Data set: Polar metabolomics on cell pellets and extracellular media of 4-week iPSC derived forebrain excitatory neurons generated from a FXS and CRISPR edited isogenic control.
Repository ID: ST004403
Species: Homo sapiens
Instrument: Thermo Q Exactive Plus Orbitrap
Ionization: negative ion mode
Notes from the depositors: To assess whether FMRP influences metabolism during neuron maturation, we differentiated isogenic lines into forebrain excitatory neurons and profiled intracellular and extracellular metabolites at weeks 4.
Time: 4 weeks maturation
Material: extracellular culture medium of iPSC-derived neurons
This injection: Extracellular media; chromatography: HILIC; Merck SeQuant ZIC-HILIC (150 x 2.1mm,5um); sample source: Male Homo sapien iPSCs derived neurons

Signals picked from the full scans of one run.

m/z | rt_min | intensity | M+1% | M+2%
127.014 | 15.06 | 2.8e5 | - | -
231.089 | 15.06 | 2.8e5 | - | -
156.041 | 15.06 | 2.8e5 | - | -
149.082 | 15.06 | 2.8e5 | - | -
269.116 | 15.06 | 2.7e5 | - | -
167.045 | 15.06 | 2.7e5 | - | -
256.084 | 15.06 | 2.7e5 | - | -
231.100 | 15.06 | 2.5e5 | - | -
168.077 | 15.06 | 2.4e5 | - | -
271.095 | 15.06 | 2.4e5 | - | -
259.095 | 15.06 | 2.4e5 | - | -
221.068 | 15.06 | 2.4e5 | - | -
73.016 | 15.06 | 2.4e5 | - | -
242.068 | 15.06 | 2.4e5 | - | -
201.089 | 15.06 | 2.3e5 | - | -
223.074 | 15.06 | 2.3e5 | - | -
121.003 | 15.06 | 2.3e5 | - | -
160.070 | 15.06 | 2.3e5 | - | -
201.041 | 15.06 | 2.2e5 | - | -
227.068 | 15.06 | 2.2e5 | - | -
227.105 | 15.06 | 2.2e5 | - | -
234.100 | 15.06 | 2.2e5 | - | -
282.111 | 15.06 | 2.2e5 | - | -
169.061 | 15.06 | 2.2e5 | - | -
145.040 | 15.06 | 2.1e5 | - | -
224.094 | 15.06 | 2.1e5 | 5 | -
251.105 | 15.06 | 2.1e5 | - | -
152.082 | 15.06 | 2.1e5 | - | -
136.051 | 15.15 | 1.5e6 | - | -
117.020 | 15.18 | 2.8e5 | - | -
230.105 | 15.30 | 2.8e5 | - | -
230.068 | 15.30 | 2.7e5 | - | -
97.003 | 15.30 | 2.4e5 | - | -
229.084 | 15.30 | 2.3e5 | - | -
97.039 | 15.42 | 1.4e6 | - | -
123.019 | 15.42 | 1.3e6 | - | -
138.066 | 15.42 | 1.3e6 | - | -
190.073 | 15.42 | 1.3e6 | - | -
198.078 | 15.42 | 1.2e6 | - | -
201.078 | 15.42 | 1.2e6 | - | -
144.056 | 15.42 | 1.2e6 | - | -
216.089 | 15.42 | 1.2e6 | - | -
117.020 | 15.42 | 1.2e6 | - | -
191.057 | 15.42 | 1.2e6 | - | -
178.061 | 15.42 | 1.1e6 | - | -
138.030 | 15.42 | 1.1e6 | - | -
120.019 | 15.42 | 1.1e6 | - | -
214.073 | 15.42 | 1.1e6 | - | -
94.029 | 15.42 | 1.1e6 | - | -
184.062 | 15.42 | 1.1e6 | - | -
146.071 | 15.42 | 1.1e6 | - | -
188.057 | 15.42 | 1.1e6 | - | -
158.046 | 15.42 | 1.1e6 | - | -
96.008 | 15.42 | 1.0e6 | - | -
139.050 | 15.42 | 1.0e6 | - | -
140.046 | 15.42 | 1.0e6 | - | -
113.034 | 15.42 | 1.0e6 | - | -
135.030 | 15.42 | 1.0e6 | - | -
151.050 | 15.42 | 1.0e6 | - | -
135.055 | 15.42 | 1.0e6 | - | -
173.082 | 15.42 | 9.7e5 | - | -
108.055 | 15.42 | 9.7e5 | - | -
176.046 | 15.42 | 9.4e5 | - | -
205.073 | 15.42 | 9.4e5 | - | -
147.030 | 15.42 | 9.2e5 | - | -
135.019 | 15.42 | 9.0e5 | - | -
179.057 | 15.42 | 9.0e5 | - | -
174.066 | 15.42 | 8.6e5 | - | -
193.072 | 15.42 | 8.5e5 | - | -
203.057 | 15.42 | 8.4e5 | - | -
200.057 | 15.42 | 8.4e5 | - | -
210.078 | 15.42 | 8.3e5 | - | -
161.082 | 15.42 | 8.1e5 | - | -
134.071 | 15.42 | 8.0e5 | - | -
114.018 | 15.42 | 8.0e5 | - | -
199.062 | 15.42 | 7.7e5 | - | -
212.094 | 15.42 | 7.5e5 | - | -
160.062 | 15.42 | 7.5e5 | - | -
159.030 | 15.42 | 7.2e5 | - | -
164.082 | 15.42 | 7.1e5 | - | -
89.013 | 15.42 | 7.0e5 | - | -
177.041 | 15.42 | 7.0e5 | - | -
158.035 | 15.42 | 6.8e5 | - | -
225.089 | 15.42 | 6.8e5 | - | -
174.078 | 15.42 | 6.7e5 | - | -
98.035 | 15.42 | 6.6e5 | - | -
217.073 | 15.42 | 6.6e5 | - | -
137.046 | 15.42 | 6.6e5 | - | -
196.062 | 15.42 | 6.6e5 | - | -
203.093 | 15.42 | 6.5e5 | - | -
149.035 | 15.42 | 6.5e5 | - | -
185.083 | 15.42 | 6.5e5 | - | -
142.040 | 15.42 | 6.4e5 | - | -
127.050 | 15.42 | 6.4e5 | - | -
165.077 | 15.42 | 6.4e5 | - | -
232.084 | 15.42 | 6.4e5 | - | -
183.067 | 15.42 | 6.3e5 | - | -
190.062 | 15.42 | 6.2e5 | - | -
213.089 | 15.42 | 6.2e5 | - | -
189.041 | 15.42 | 6.2e5 | - | -
151.062 | 15.42 | 6.2e5 | - | -
96.055 | 15.42 | 5.7e5 | - | -
153.030 | 15.42 | 5.7e5 | - | -
162.030 | 15.42 | 5.7e5 | - | -
218.068 | 15.42 | 5.6e5 | - | -
162.078 | 15.42 | 5.6e5 | - | -
185.046 | 15.42 | 5.6e5 | - | -
135.067 | 15.42 | 5.6e5 | - | -
200.094 | 15.42 | 5.6e5 | - | -
226.073 | 15.42 | 5.5e5 | - | -
244.084 | 15.42 | 5.4e5 | - | -
230.068 | 15.42 | 5.2e5 | - | -
213.078 | 15.42 | 5.1e5 | - | -
180.077 | 15.42 | 5.1e5 | - | -
211.073 | 15.42 | 5.1e5 | - | -
126.030 | 15.42 | 5.0e5 | - | -
104.024 | 15.42 | 4.9e5 | - | -
176.082 | 15.42 | 4.8e5 | - | -
141.030 | 15.42 | 4.8e5 | - | -
169.051 | 15.42 | 4.7e5 | - | -
199.073 | 15.42 | 4.6e5 | - | -
119.035 | 15.42 | 4.6e5 | - | -
155.035 | 15.42 | 4.5e5 | - | -
158.071 | 15.42 | 4.4e5 | - | -
174.041 | 15.42 | 4.4e5 | - | -
144.019 | 15.42 | 4.4e5 | - | -
155.045 | 15.42 | 4.4e5 | - | -
165.041 | 15.42 | 4.2e5 | - | -
117.045 | 15.42 | 4.2e5 | - | -
170.047 | 15.42 | 4.2e5 | - | -
192.077 | 15.42 | 4.1e5 | - | -
212.057 | 15.42 | 4.1e5 | - | -
79.029 | 15.42 | 3.9e5 | - | -
207.088 | 15.42 | 3.9e5 | - | -
194.057 | 15.42 | 3.7e5 | - | -
182.046 | 15.42 | 3.7e5 | - | -
156.041 | 15.42 | 3.5e5 | - | -
94.040 | 15.42 | 3.3e5 | - | -
223.074 | 15.42 | 3.3e5 | - | -
234.100 | 15.42 | 3.2e5 | - | -
178.073 | 15.42 | 3.2e5 | - | -
126.019 | 15.42 | 3.2e5 | - | -
218.104 | 15.42 | 3.2e5 | - | -
220.084 | 15.42 | 3.2e5 | - | -
167.045 | 15.42 | 3.1e5 | - | -
201.041 | 15.42 | 3.0e5 | - | -
227.105 | 15.42 | 3.0e5 | - | -
112.003 | 15.42 | 3.0e5 | - | -
201.089 | 15.42 | 3.0e5 | - | -
217.084 | 15.42 | 2.9e5 | - | -
229.073 | 15.42 | 2.9e5 | - | -
242.068 | 15.42 | 2.8e5 | - | -
137.071 | 15.42 | 2.7e5 | - | -
188.046 | 15.42 | 2.7e5 | - | -
149.082 | 15.42 | 2.6e5 | - | -
256.084 | 15.42 | 2.5e5 | - | -
207.052 | 15.42 | 2.5e5 | - | -
226.110 | 15.42 | 2.5e5 | - | -
168.077 | 15.42 | 2.4e5 | - | -
208.072 | 15.42 | 2.1e5 | - | -
256.095 | 15.42 | 2.1e5 | - | -
228.089 | 15.42 | 8.4e5 | 13 | -
241.084 | 15.42 | 5.5e5 | - | -
243.100 | 15.42 | 5.2e5 | - | -
255.100 | 15.42 | 5.2e5 | - | -
229.084 | 15.42 | 4.7e5 | - | -
242.105 | 15.42 | 4.3e5 | - | -
246.100 | 15.42 | 4.1e5 | - | -
239.105 | 15.42 | 3.8e5 | - | -
237.089 | 15.42 | 3.4e5 | - | -
269.116 | 15.42 | 3.3e5 | - | -
267.100 | 15.42 | 3.1e5 | - | -
259.095 | 15.42 | 3.1e5 | - | -
227.069 | 15.42 | 3.1e5 | - | -
253.085 | 15.42 | 2.8e5 | - | -
258.100 | 15.42 | 2.7e5 | - | -
231.089 | 15.42 | 2.6e5 | - | -
285.111 | 15.42 | 2.6e5 | - | -
221.068 | 15.42 | 2.5e5 | - | -
257.116 | 15.42 | 2.5e5 | - | -
282.111 | 15.42 | 2.4e5 | - | -
283.095 | 15.42 | 2.4e5 | - | -
281.116 | 15.42 | 2.3e5 | - | -
257.079 | 15.42 | 2.3e5 | - | -
233.068 | 15.42 | 2.2e5 | - | -
248.079 | 15.42 | 2.2e5 | - | -
238.073 | 15.42 | 2.1e5 | - | -
235.084 | 15.42 | 2.1e5 | - | -
76.987 | 15.44 | 1.2e6 | - | -
172.051 | 15.44 | 5.5e5 | - | -
176.057 | 15.44 | 5.2e5 | - | -
191.093 | 15.44 | 4.9e5 | - | -
73.016 | 15.44 | 4.9e5 | - | -
156.056 | 15.44 | 4.6e5 | - | -
143.035 | 15.44 | 4.5e5 | - | -
230.105 | 15.44 | 4.3e5 | - | -
240.089 | 15.44 | 4.0e5 | - | -
219.088 | 15.44 | 4.0e5 | - | -
215.093 | 15.44 | 3.2e5 | - | -
188.093 | 15.44 | 3.1e5 | - | -
153.066 | 15.44 | 3.1e5 | - | -
186.067 | 15.44 | 2.9e5 | - | -
271.095 | 15.44 | 2.7e5 | - | -
215.068 | 15.44 | 2.6e5 | - | -
215.057 | 15.44 | 2.4e5 | - | -
166.061 | 15.51 | 1.2e6 | - | -
117.020 | 15.51 | 1.1e6 | - | -
228.089 | 15.51 | 6.9e5 | - | -
118.004 | 15.51 | 6.4e5 | - | -
133.059 | 15.51 | 5.5e5 | - | -
226.073 | 15.51 | 5.3e5 | - | -
232.084 | 15.51 | 5.3e5 | - | -
100.003 | 15.51 | 5.1e5 | - | -
230.105 | 15.51 | 4.7e5 | - | -
168.041 | 15.51 | 4.5e5 | - | -
182.056 | 15.51 | 4.1e5 | - | -
243.100 | 15.51 | 4.0e5 | - | -
229.084 | 15.51 | 4.0e5 | - | -
240.089 | 15.51 | 3.9e5 | - | -
242.105 | 15.51 | 3.8e5 | - | -
220.084 | 15.51 | 3.7e5 | - | -
230.068 | 15.51 | 3.6e5 | - | -
244.084 | 15.51 | 3.6e5 | - | -
253.085 | 15.51 | 3.4e5 | - | -
221.068 | 15.51 | 3.4e5 | - | -
258.100 | 15.51 | 3.1e5 | - | -
239.105 | 15.51 | 3.0e5 | 4 | -
246.100 | 15.51 | 3.0e5 | - | -
267.100 | 15.51 | 2.8e5 | - | -
231.089 | 15.51 | 2.8e5 | - | -
271.095 | 15.51 | 2.4e5 | - | -
259.095 | 15.51 | 2.4e5 | - | -
273.111 | 15.51 | 2.3e5 | - | -
227.068 | 15.51 | 2.3e5 | - | -
234.100 | 15.51 | 2.3e5 | - | -
251.105 | 15.51 | 2.3e5 | - | -
224.094 | 15.51 | 2.3e5 | - | -
257.116 | 15.51 | 2.2e5 | - | -
235.083 | 15.51 | 2.1e5 | - | -
121.029 | 15.56 | 4.6e5 | - | -
213.089 | 15.73 | 4.8e5 | - | -
230.068 | 15.73 | 4.0e5 | - | -
174.041 | 15.73 | 3.4e5 | - | -
262.095 | 15.73 | 2.1e5 | - | -
242.068 | 15.73 | 2.1e5 | - | -
145.040 | 15.76 | 2.3e5 | - | -
258.100 | 15.76 | 2.2e5 | - | -
177.077 | 15.80 | 1.3e6 | - | -
144.056 | 15.80 | 1.2e6 | - | -
117.020 | 15.80 | 1.1e6 | - | -
201.078 | 15.80 | 9.3e5 | - | -
190.073 | 15.80 | 8.5e5 | - | -
184.062 | 15.80 | 8.2e5 | - | -
199.062 | 15.80 | 6.2e5 | - | -
185.083 | 15.80 | 6.0e5 | - | -
110.043 | 15.80 | 5.9e5 | - | -
174.078 | 15.80 | 5.4e5 | - | -
146.054 | 15.80 | 5.0e5 | - | -
191.093 | 15.80 | 4.9e5 | - | -
218.068 | 15.80 | 4.6e5 | - | -
213.078 | 15.80 | 3.9e5 | - | -
182.056 | 15.80 | 3.8e5 | - | -
134.046 | 15.80 | 3.7e5 | - | -
149.054 | 15.80 | 3.7e5 | - | -
239.105 | 15.80 | 3.3e5 | - | -
163.050 | 15.80 | 3.1e5 | - | -
194.057 | 15.80 | 3.0e5 | - | -
188.093 | 15.80 | 2.9e5 | - | -
227.068 | 15.80 | 2.8e5 | - | -
215.057 | 15.80 | 2.8e5 | - | -
201.089 | 15.80 | 2.6e5 | - | -
186.042 | 15.80 | 2.6e5 | - | -
168.077 | 15.80 | 2.5e5 | - | -
141.020 | 15.80 | 2.5e5 | - | -
164.065 | 15.80 | 2.4e5 | - | -
238.073 | 15.80 | 2.4e5 | - | -
72.992 | 15.80 | 2.4e5 | - | -
132.031 | 15.80 | 2.4e5 | - | -
92.013 | 15.80 | 2.3e5 | - | -
202.062 | 15.80 | 2.2e5 | - | -
235.084 | 15.80 | 2.1e5 | - | -
207.052 | 15.80 | 2.1e5 | - | -
245.079 | 15.80 | 2.1e5 | - | -
202.073 | 15.83 | 1.3e6 | 9 | 14
198.078 | 15.83 | 9.1e5 | - | -
214.073 | 15.83 | 8.9e5 | - | -
173.082 | 15.83 | 8.2e5 | - | -
174.066 | 15.83 | 7.7e5 | - | -
228.089 | 15.83 | 7.6e5 | - | -
158.046 | 15.83 | 7.4e5 | - | -
76.987 | 15.83 | 7.3e5 | - | -
159.030 | 15.83 | 6.5e5 | - | -
134.071 | 15.83 | 6.4e5 | - | -
200.057 | 15.83 | 6.2e5 | - | -
196.062 | 15.83 | 5.7e5 | - | -
156.056 | 15.83 | 5.2e5 | - | -
217.073 | 15.83 | 5.2e5 | - | -
133.059 | 15.83 | 5.1e5 | - | -
200.094 | 15.83 | 5.1e5 | - | -
183.067 | 15.83 | 5.0e5 | - | -
211.073 | 15.83 | 4.5e5 | - | -
185.046 | 15.83 | 4.5e5 | - | -
212.094 | 15.83 | 4.5e5 | - | -
189.041 | 15.83 | 4.0e5 | - | -
158.071 | 15.83 | 3.8e5 | - | -
176.082 | 15.83 | 3.5e5 | - | -
115.029 | 15.83 | 3.5e5 | - | -
246.100 | 15.83 | 3.2e5 | - | -
215.093 | 15.83 | 3.0e5 | - | -
178.073 | 15.83 | 3.0e5 | - | -
215.068 | 15.83 | 2.8e5 | - | -
231.089 | 15.83 | 2.8e5 | - | -
217.084 | 15.83 | 2.7e5 | - | -
153.066 | 15.83 | 2.6e5 | - | -
188.082 | 15.83 | 2.1e5 | - | -
148.014 | 15.83 | 2.1e5 | - | -
73.016 | 15.85 | 3.5e5 | - | -
121.029 | 15.97 | 5.0e5 | - | -
134.046 | 16.19 | 3.4e5 | - | -
94.003 | 16.28 | 1.5e6 | - | -
97.039 | 16.28 | 1.4e6 | - | -
152.046 | 16.28 | 1.4e6 | - | -
166.061 | 16.28 | 1.2e6 | - | -
139.050 | 16.28 | 1.1e6 | - | -
113.034 | 16.28 | 1.0e6 | - | -
114.018 | 16.28 | 8.2e5 | - | -
132.019 | 16.28 | 7.0e5 | - | -
108.038 | 16.28 | 6.7e5 | - | -
127.050 | 16.28 | 6.5e5 | - | -
76.003 | 16.28 | 6.2e5 | - | -
84.019 | 16.28 | 5.0e5 | - | -
97.003 | 16.28 | 4.9e5 | - | -
126.030 | 16.28 | 4.7e5 | - | -
100.003 | 16.28 | 4.4e5 | - | -
199.073 | 16.28 | 4.0e5 | - | -
72.992 | 16.28 | 3.8e5 | - | -
117.045 | 16.28 | 3.6e5 | - | -
94.040 | 16.28 | 3.3e5 | - | -
123.038 | 16.28 | 3.3e5 | - | -
112.003 | 16.28 | 3.0e5 | - | -
164.057 | 16.28 | 2.9e5 | - | -
93.045 | 16.28 | 2.9e5 | - | -
172.070 | 16.28 | 2.8e5 | - | -
127.014 | 16.28 | 2.6e5 | - | -
195.052 | 16.28 | 2.6e5 | - | -
85.003 | 16.28 | 2.6e5 | - | -
176.065 | 16.28 | 2.5e5 | - | -
167.045 | 16.28 | 2.4e5 | - | -
96.044 | 16.28 | 2.2e5 | - | -
154.025 | 16.28 | 2.2e5 | - | -
96.019 | 16.28 | 2.2e5 | - | -
85.039 | 16.28 | 2.1e5 | - | -
73.016 | 16.31 | 6.6e5 | - | -
98.035 | 16.31 | 6.2e5 | - | -
162.078 | 16.31 | 5.1e5 | - | -
167.057 | 16.31 | 3.2e5 | - | -
129.030 | 16.31 | 3.0e5 | - | -
123.019 | 16.33 | 1.4e6 | - | -
172.062 | 16.33 | 1.4e6 | - | -
133.040 | 16.33 | 1.4e6 | - | -
116.024 | 16.33 | 1.4e6 | - | -
135.055 | 16.33 | 1.2e6 | - | -
120.019 | 16.33 | 1.2e6 | - | -
117.020 | 16.33 | 1.2e6 | - | -
178.061 | 16.33 | 1.2e6 | - | -
96.008 | 16.33 | 1.1e6 | - | -
138.066 | 16.33 | 1.1e6 | - | -
216.089 | 16.33 | 1.1e6 | - | -
191.057 | 16.33 | 1.1e6 | - | -
140.046 | 16.33 | 1.1e6 | - | -
138.030 | 16.33 | 1.1e6 | - | -
146.071 | 16.33 | 1.0e6 | - | -
76.987 | 16.33 | 1.0e6 | - | -
135.030 | 16.33 | 9.9e5 | - | -
205.073 | 16.33 | 9.8e5 | - | -
147.030 | 16.33 | 9.5e5 | - | -
179.057 | 16.33 | 9.4e5 | - | -
151.050 | 16.33 | 9.3e5 | - | -
108.055 | 16.33 | 9.2e5 | - | -
228.089 | 16.33 | 8.5e5 | - | -
158.035 | 16.33 | 8.4e5 | - | -
188.057 | 16.33 | 8.3e5 | - | -
176.046 | 16.33 | 8.2e5 | - | -
193.072 | 16.33 | 8.2e5 | - | -
135.019 | 16.33 | 7.9e5 | - | -
110.024 | 16.33 | 7.6e5 | - | -
149.035 | 16.33 | 7.5e5 | - | -
203.057 | 16.33 | 7.1e5 | - | -
118.004 | 16.33 | 6.9e5 | - | -
137.046 | 16.33 | 6.9e5 | - | -
160.062 | 16.33 | 6.8e5 | - | -
210.078 | 16.33 | 6.7e5 | - | -
96.055 | 16.33 | 6.6e5 | - | -
89.013 | 16.33 | 6.6e5 | - | -
177.041 | 16.33 | 6.5e5 | - | -
162.030 | 16.33 | 6.3e5 | - | -
172.051 | 16.33 | 6.3e5 | - | -
151.062 | 16.33 | 6.0e5 | - | -
161.082 | 16.33 | 6.0e5 | - | -
135.067 | 16.33 | 6.0e5 | - | -
